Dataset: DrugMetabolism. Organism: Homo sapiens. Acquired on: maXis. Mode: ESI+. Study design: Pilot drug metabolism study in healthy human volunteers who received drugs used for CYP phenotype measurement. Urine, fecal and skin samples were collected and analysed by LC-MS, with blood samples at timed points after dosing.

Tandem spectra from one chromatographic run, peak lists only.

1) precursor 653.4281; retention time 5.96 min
188.9785:5 230.0562:6 297.2432:8 338.1729:9 371.1740:10 373.1866:28 375.1868:9 389.1869:12 390.4306:7 391.2003:100 392.2039:9 393.1978:16 394.2041:5 435.3359:7 608.2743:8 619.4464:7 651.4005:12 653.4278:49

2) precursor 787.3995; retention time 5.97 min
82.9426:4 184.0689:6 339.2489:13 457.7784:4 615.4594:8 617.4731:19 618.4804:15 619.4945:100 620.4434:7 620.4954:37 621.4894:17 623.5046:4 629.3551:5 637.4539:4 643.4772:4 712.3468:4 734.0832:4 737.1267:4

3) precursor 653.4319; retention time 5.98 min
213.0173:5 289.9948:5 299.2560:7 339.1824:6 371.8289:5 373.1895:16 374.1905:5 375.1865:16 385.1417:6 386.0454:6 391.2028:100 392.2114:20 393.1948:32 407.1933:5 579.4980:11 586.6390:5 619.4296:9 653.4353:26

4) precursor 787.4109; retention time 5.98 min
200.0127:4 216.9353:3 221.1532:3 278.8025:4 339.2520:9 480.8713:4 532.7734:3 591.2866:4 617.4700:12 617.6510:3 618.4677:3 619.4915:100 620.4960:29 621.5048:7 623.2902:3 641.4860:3 658.2805:3 709.3523:4

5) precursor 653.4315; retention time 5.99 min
189.0057:8 191.0234:8 293.9260:8 302.1995:10 373.1871:35 389.1806:10 391.1361:10 391.2000:100 392.2008:12 393.1943:48 394.1890:9 481.0753:8 485.3541:10 493.8732:11 607.2581:9 618.4009:14 619.4568:11 653.4370:41

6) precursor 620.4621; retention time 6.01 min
229.9255:12 287.9472:14 289.9458:16 331.9544:18 337.2382:23 339.2519:98 340.2559:21 373.9607:12 393.9701:23 413.9745:17 455.9939:15 475.9982:29 477.9911:30 540.0045:100 541.0082:17 558.0088:30 617.4721:30 618.4795:18

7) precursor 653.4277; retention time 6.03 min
229.0340:14 230.0458:15 254.8188:12 282.2603:13 295.2282:17 299.2665:13 315.0690:14 370.1611:13 373.1881:40 374.1942:14 375.1823:17 391.1959:100 392.1948:27 393.1970:50 394.1857:18 618.4075:24 621.4599:12 651.4102:14

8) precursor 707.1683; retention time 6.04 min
225.0770:4 226.0611:5 227.0237:4 259.1339:4 286.0263:4 297.0889:5 300.0583:5 357.0739:7 358.0739:6 359.0295:8 373.1067:5 410.1911:4 430.0969:5 431.0962:4 445.1142:6 663.4498:4 704.4741:5 707.1737:100

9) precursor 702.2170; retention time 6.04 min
223.0659:50 267.0012:18 281.0547:44 285.0011:33 297.0898:53 299.0603:64 355.0657:93 356.0677:34 359.0312:36 371.1099:100 372.1097:63 429.0881:19 429.8029:20 430.0936:21 445.1267:20 641.4711:26 663.4634:68 664.4604:44

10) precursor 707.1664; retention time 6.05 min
167.0534:2 225.0709:2 301.0747:2 349.1776:2 356.0714:4 357.0694:4 360.0300:2 361.0253:2 371.1063:3 372.0920:2 373.1032:2 429.0847:4 445.1200:3 447.1351:2 643.4271:2 687.8839:2 703.5635:2 707.1690:100

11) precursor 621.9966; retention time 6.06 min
167.9414:5 229.9215:6 246.9214:4 248.9204:5 339.2505:23 340.2536:8 373.9639:4 413.9750:4 416.9546:4 455.9845:4 475.9930:8 477.9901:7 540.0038:24 541.0179:7 558.0144:10 619.4912:100 620.4966:51

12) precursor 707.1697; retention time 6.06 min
107.9658:3 165.0573:4 223.0651:3 225.0425:3 237.0912:3 297.0886:3 315.0956:3 355.0711:5 356.0688:4 357.0738:4 360.0295:3 371.1062:3 372.1035:8 373.1005:6 432.0860:3 447.1252:3 633.4435:2 707.1683:100
